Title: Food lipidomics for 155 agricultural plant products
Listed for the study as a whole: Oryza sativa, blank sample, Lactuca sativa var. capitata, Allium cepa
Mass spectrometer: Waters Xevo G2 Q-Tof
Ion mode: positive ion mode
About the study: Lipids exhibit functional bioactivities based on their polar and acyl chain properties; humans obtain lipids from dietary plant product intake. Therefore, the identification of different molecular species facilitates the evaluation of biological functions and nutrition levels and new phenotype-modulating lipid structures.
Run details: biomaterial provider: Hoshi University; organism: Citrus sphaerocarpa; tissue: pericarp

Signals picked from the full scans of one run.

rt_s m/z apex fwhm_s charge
321 703.589 6.6e2 4 -
322 577.515 9.7e2 6 -
322 756.565 9.7e2 8 -
322 1058.866 8.9e2 6 -
322 578.519 8.2e2 5 -
322 1059.853 7.0e2 4 -
322 717.582 4.6e2 6 -
322 789.613 4.3e2 7 -
322 717.534 4.1e2 11 -
322 651.578 3.8e2 10 -
322 774.581 3.8e2 8 -
323 927.748 8.6e2 7 -
323 1012.822 8.4e2 6 -
323 391.283 7.6e2 8 -
323 392.284 7.1e2 8 -
323 934.736 4.2e2 8 1
323 785.580 4.2e2 8 -
323 718.562 3.9e2 5 -
324 313.275 1.4e3 9 -
324 984.786 1.3e3 7 -
324 595.521 1.2e3 6 1
324 968.789 7.7e2 6 -
324 190.956 6.3e2 8 -
324 1013.800 4.7e2 6 -
325 638.613 1.5e3 5 1
325 690.519 1.2e3 6 -
325 654.596 8.2e2 6 -
325 827.657 6.9e2 7 -
325 920.726 5.2e2 5 -
325 651.548 4.1e2 6 -
325 427.383 4.0e2 4 -
326 339.292 1.4e3 5 -
326 756.551 7.7e2 14 -
326 955.749 6.2e2 7 -
326 927.774 6.0e2 8 -
326 167.034 4.4e2 4 -
327 808.669 6.1e2 3 -
327 624.600 4.9e2 7 -
327 873.664 4.7e2 6 -
327 783.579 8.8e2 18 -
327 340.301 8.3e2 4 -
327 151.124 6.3e2 12 -
327 193.191 6.0e2 3 -
327 489.455 5.2e2 3 -
327 546.430 4.7e2 4 -
327 314.296 4.2e2 5 -
328 137.133 1.5e3 4 -
328 449.410 1.2e3 4 -
328 381.351 1.2e3 5 -
328 121.102 9.4e2 5 -
328 247.241 7.6e2 5 -
328 283.244 7.2e2 5 -
328 576.557 7.2e2 6 -
328 368.338 6.0e2 6 -
328 315.306 6.0e2 4 -
328 575.496 5.7e2 17 -
328 161.133 5.5e2 7 -
328 787.604 5.1e2 11 -
328 489.440 5.1e2 6 -
328 355.334 4.3e2 5 -
328 817.656 4.1e2 4 -
329 435.401 1.4e3 5 -
329 123.117 1.3e3 4 -
329 650.576 1.3e3 9 1
329 219.213 1.1e3 6 -
329 393.351 1.1e3 5 -
329 287.271 1.1e3 7 -
329 396.364 9.7e2 4 -
329 229.195 9.5e2 5 -
329 175.149 9.4e2 5 -
329 109.103 8.5e2 5 -
329 409.381 7.8e2 5 -
329 604.578 7.2e2 5 -
329 590.571 6.6e2 4 -
329 159.114 5.9e2 5 -
329 133.103 3.9e2 3 -
329 383.368 3.8e2 9 -
329 715.498 3.6e2 6 -
329 422.373 3.4e2 4 -
329 165.164 3.2e2 5 -
330 841.653 1.4e3 8 -
330 813.630 1.1e3 10 1
330 151.148 4.6e2 5 -
330 422.394 4.2e2 5 -
330 367.349 3.3e2 6 -
331 842.676 9.5e2 5 -
331 979.682 8.9e2 5 1
331 881.696 6.9e2 5 -
331 697.632 6.5e2 8 -
331 190.958 6.0e2 7 -
331 201.163 5.6e2 5 -
331 679.568 5.6e2 2 -
331 880.683 5.1e2 5 -
331 716.495 4.1e2 8 -
331 940.784 3.6e2 10 -
332 1002.746 1.3e3 7 1
332 760.586 6.4e2 20 -
332 1016.783 5.8e2 6 -
333 853.670 1.0e3 3 -
333 643.519 5.1e2 4 -
333 666.602 4.6e2 6 -
333 1003.779 4.1e2 10 -
333 600.561 4.0e2 5 -
333 671.582 3.9e2 8 -
333 697.483 3.7e2 5 -
333 949.748 3.2e2 7 -
333 652.598 3.1e2 11 -
334 534.458 9.9e2 4 -
334 603.535 8.2e2 7 1
334 947.753 6.3e2 5 -
334 986.819 6.3e2 6 -
334 897.714 4.9e2 8 -
334 756.636 4.0e2 5 -
334 886.578 3.5e2 10 -
335 1058.854 1.2e3 4 1
335 971.807 1.1e3 8 -
335 998.831 9.6e2 5 -
335 947.722 8.9e2 6 -
335 945.780 8.3e2 6 -
335 735.594 5.4e2 24 -
335 939.774 4.9e2 7 -
335 910.757 4.1e2 6 -
335 167.036 3.6e2 8 -
337 948.734 8.8e2 6 -
337 757.557 6.6e2 9 -
337 886.537 4.2e2 14 -
337 784.592 5.4e2 4 -
337 817.643 4.1e2 9 -
337 207.158 4.1e2 6 -
337 128.107 3.7e2 26 -
337 940.763 3.6e2 7 -
338 690.500 1.0e3 12 1
338 968.794 9.3e2 11 -
338 951.753 6.6e2 8 1
338 715.525 3.9e2 4 -
338 1001.745 1.3e3 6 -
338 885.538 8.7e2 7 -
338 640.622 6.4e2 5 -
338 943.555 4.8e2 7 -
338 774.605 4.8e2 2 -
338 437.348 4.3e2 8 -
338 783.558 3.9e2 7 -
338 868.708 3.9e2 7 -
339 886.653 8.3e2 9 1
339 688.487 7.2e2 7 -
339 716.528 5.0e2 7 -
339 933.760 4.5e2 2 -
340 711.611 1.0e3 5 -
340 626.573 1.0e3 5 -
340 690.509 9.9e2 10 -
340 170.130 9.4e2 9 -
340 788.621 6.4e2 15 1
340 923.749 4.9e2 5 -
340 883.725 3.6e2 6 -
340 950.777 3.4e2 6 -
340 897.728 8.8e2 4 -
340 695.595 6.6e2 5 -
340 785.576 4.7e2 8 -
341 859.663 1.4e3 5 -
341 382.409 4.5e2 6 -
341 924.768 4.0e2 4 -
341 996.780 3.8e2 5 -
341 782.556 3.7e2 5 -
341 392.291 3.3e2 5 -
341 712.487 3.1e2 6 -
342 716.513 9.0e2 6 -
342 798.652 7.4e2 4 -
342 828.668 7.0e2 10 -
342 979.745 6.9e2 4 -
342 945.549 6.4e2 5 -
342 787.598 4.7e2 3 -
342 811.625 4.3e2 6 -
342 802.644 3.6e2 5 -
343 736.628 8.8e2 9 -
343 1003.761 7.9e2 6 -
343 190.959 7.3e2 5 -
343 621.525 6.9e2 5 -
343 188.961 6.7e2 5 -
343 704.617 5.9e2 3 1
343 871.716 3.4e2 3 -
343 912.769 3.1e2 3 -
344 817.664 1.4e3 5 -
344 756.654 8.7e2 6 -
344 575.507 8.3e2 5 -
344 811.646 7.5e2 4 -
344 804.666 4.3e2 6 1
344 795.690 4.0e2 2 -
344 720.608 8.6e2 3 -
344 780.561 7.5e2 1 -
344 575.497 7.2e2 4 -
344 383.295 4.0e2 5 -
344 391.284 1.2e3 9 -
344 894.706 9.2e2 4 -
344 828.649 7.5e2 2 -
344 1021.784 3.7e2 4 -
344 708.579 3.5e2 3 -
344 757.554 3.3e2 2 -
344 957.779 3.1e2 2 -
345 874.722 1.3e3 3 -
345 727.674 1.2e3 2 -
345 895.701 9.4e2 3 -
345 714.499 9.2e2 5 -
345 786.597 8.3e2 10 -
345 639.540 4.3e2 4 -
345 829.639 3.8e2 2 -
345 338.344 3.5e2 4 -
345 812.606 3.1e2 2 1
345 979.772 6.0e2 1 -
345 754.635 4.2e2 1 -
345 439.358 3.1e2 2 -
345 621.510 8.0e2 2 -
345 709.610 7.2e2 1 -
345 710.667 6.2e2 5 -
345 553.497 4.4e2 2 -
345 1440.201 3.6e2 4 -
345 437.341 1.0e3 8 -
345 978.749 9.5e2 6 -
345 1004.768 6.5e2 1 -
345 821.634 3.3e2 2 -
345 847.652 3.3e2 1 -
346 770.621 1.0e3 3 -
346 425.339 5.2e2 3 -
346 886.550 4.5e2 2 -
346 709.587 4.5e2 1 -
346 804.680 3.9e2 4 -
346 818.672 3.8e2 4 -
346 664.585 1.4e3 4 1
346 977.739 7.1e2 3 -
346 828.666 6.6e2 3 -
346 365.292 6.4e2 4 -
346 742.617 5.4e2 3 -
346 787.602 4.6e2 2 -
346 397.350 4.6e2 3 -
346 155.115 3.4e2 6 -
346 895.713 1.0e3 2 -
346 796.677 1.0e3 7 -
346 688.498 5.9e2 1 -
346 754.613 5.6e2 2 -
346 979.752 5.5e2 3 -
346 1005.760 5.1e2 2 -
346 734.573 5.0e2 6 1
346 1440.230 4.9e2 3 -
346 183.146 4.3e2 2 -
346 1439.222 3.3e2 3 -
347 922.767 1.0e3 3 1
347 553.485 5.6e2 2 -
347 836.616 5.4e2 3 -
347 997.812 5.1e2 2 1
347 647.547 4.8e2 4 -
347 365.285 4.3e2 3 -
347 824.661 3.7e2 2 -
347 1011.832 3.6e2 4 -
347 695.596 1.1e3 2 -
347 971.791 5.3e2 2 -
347 788.610 4.7e2 6 -
347 885.550 4.5e2 2 -
347 743.649 3.7e2 2 -
347 997.794 3.4e2 2 -
347 756.553 1.1e3 8 -
347 742.634 7.6e2 4 -
347 817.687 5.7e2 1 -
347 721.610 5.0e2 4 -
347 279.153 3.2e2 2 -
347 771.675 1.1e3 1 -
347 976.751 7.5e2 3 -
347 836.630 7.1e2 3 -
347 729.644 6.8e2 2 -
347 887.659 3.6e2 5 -
347 755.633 3.4e2 4 -
348 621.531 1.3e3 2 1
348 756.645 1.2e3 4 1
348 976.729 9.7e2 4 -
348 771.640 7.7e2 2 -
348 888.574 6.8e2 7 -
348 759.584 6.7e2 4 -
348 1004.788 6.1e2 2 -
348 915.569 4.0e2 2 -
348 729.606 8.0e2 3 -
348 425.345 5.7e2 2 -
348 665.578 5.2e2 2 1
348 923.748 4.3e2 2 -
348 708.604 7.9e2 9 -
348 811.624 6.1e2 2 -
348 167.035 4.5e2 3 -
348 383.299 4.5e2 4 -
348 392.290 3.3e2 3 -
348 652.581 9.8e2 5 -
348 129.105 8.1e2 2 -
348 652.599 7.7e2 2 -
348 784.582 7.5e2 3 -
348 998.827 7.0e2 2 -
348 727.652 6.3e2 2 -
348 780.561 3.9e2 3 -
348 383.362 3.0e2 2 -
349 887.560 1.3e3 3 -
349 936.770 1.3e3 2 1
349 733.569 1.1e3 5 -
349 935.773 7.2e2 2 -
349 971.805 7.1e2 3 1
349 757.557 4.6e2 11 -
349 797.665 4.5e2 2 -
349 832.697 4.3e2 1 -
349 845.707 3.7e2 2 -
349 772.668 3.4e2 3 -
349 794.662 3.2e2 2 -
349 729.621 7.4e2 2 -
349 940.794 6.1e2 3 -
349 688.488 5.6e2 4 -
349 734.562 5.2e2 4 -
349 712.491 3.0e2 4 -
349 935.760 9.0e2 4 -
349 754.624 4.9e2 2 -
349 725.618 4.2e2 2 -
349 886.722 3.5e2 2 -
349 129.103 3.3e2 3 -
349 978.777 3.2e2 2 -
349 147.931 9.8e2 8 -
349 802.623 8.9e2 2 -
349 391.281 8.6e2 2 -
349 653.598 5.7e2 5 -
349 686.602 5.6e2 2 -
349 794.675 4.6e2 1 -
349 727.611 4.6e2 2 -
349 954.807 3.0e2 1 -
350 685.586 1.1e3 3 -
350 711.609 8.7e2 3 -
350 835.627 7.7e2 3 -
350 795.652 6.9e2 3 1
350 798.670 6.4e2 3 -
350 786.605 5.1e2 2 -
350 756.530 3.1e2 2 -
350 1022.783 3.1e2 3 -
350 816.650 1.4e3 2 -
350 690.510 1.3e3 2 1
350 859.657 6.3e2 2 -
350 427.376 5.2e2 4 -
350 860.644 5.0e2 3 -
350 782.672 3.9e2 2 -
350 695.614 3.1e2 2 -
350 754.649 1.0e3 2 -
350 1004.774 9.3e2 1 -
350 1052.782 9.0e2 3 1
350 970.794 7.2e2 2 -
350 733.582 4.9e2 2 -
350 139.124 4.8e2 5 -
351 836.615 5.2e2 4 -
351 868.662 5.1e2 3 -
351 997.823 4.6e2 2 -
351 740.637 3.9e2 3 -
351 579.511 3.4e2 2 -
351 199.170 3.0e2 3 -
351 439.356 1.4e3 6 -
351 760.584 7.4e2 5 -
351 151.119 5.5e2 2 -
351 848.650 5.2e2 3 -
351 673.478 5.0e2 2 -
351 952.793 3.6e2 1 -
351 655.639 3.3e2 3 -
351 604.574 3.1e2 3 -
351 802.637 1.0e3 3 -
351 170.127 6.7e2 2 -
351 190.957 6.5e2 14 -
351 171.151 5.2e2 4 -
351 706.626 3.9e2 2 -
351 114.092 3.4e2 2 -
352 691.504 5.2e2 2 -
352 935.787 4.2e2 3 -
352 780.565 4.0e2 2 -
352 440.360 3.6e2 2 -
352 715.512 3.4e2 3 -
352 707.610 1.0e3 2 -
352 835.643 5.8e2 2 -
352 811.612 5.2e2 4 -
352 167.034 4.9e2 1 -
352 128.109 4.2e2 9 -
352 439.363 8.7e2 3 -
352 759.577 6.1e2 2 -
352 694.578 6.0e2 2 -
352 924.721 4.9e2 3 -
352 709.597 3.7e2 6 -
352 395.363 3.3e2 2 -
352 784.570 6.5e2 3 -
352 692.514 3.6e2 3 -
353 149.024 9.5e2 12 -
353 654.635 7.9e2 3 -
353 756.550 5.8e2 3 -
353 798.677 4.9e2 1 -
353 1013.806 3.6e2 2 -
353 188.960 6.1e2 11 -
353 810.609 5.9e2 3 -
353 169.137 5.6e2 4 -
353 338.339 4.0e2 3 -
353 691.521 6.0e2 4 -
353 780.539 4.6e2 6 -
353 688.490 4.1e2 5 -
353 803.642 3.8e2 2 -
353 421.340 3.7e2 3 -
353 129.103 3.4e2 2 -
353 149.932 8.6e2 9 -
353 758.227 5.7e2 5 1
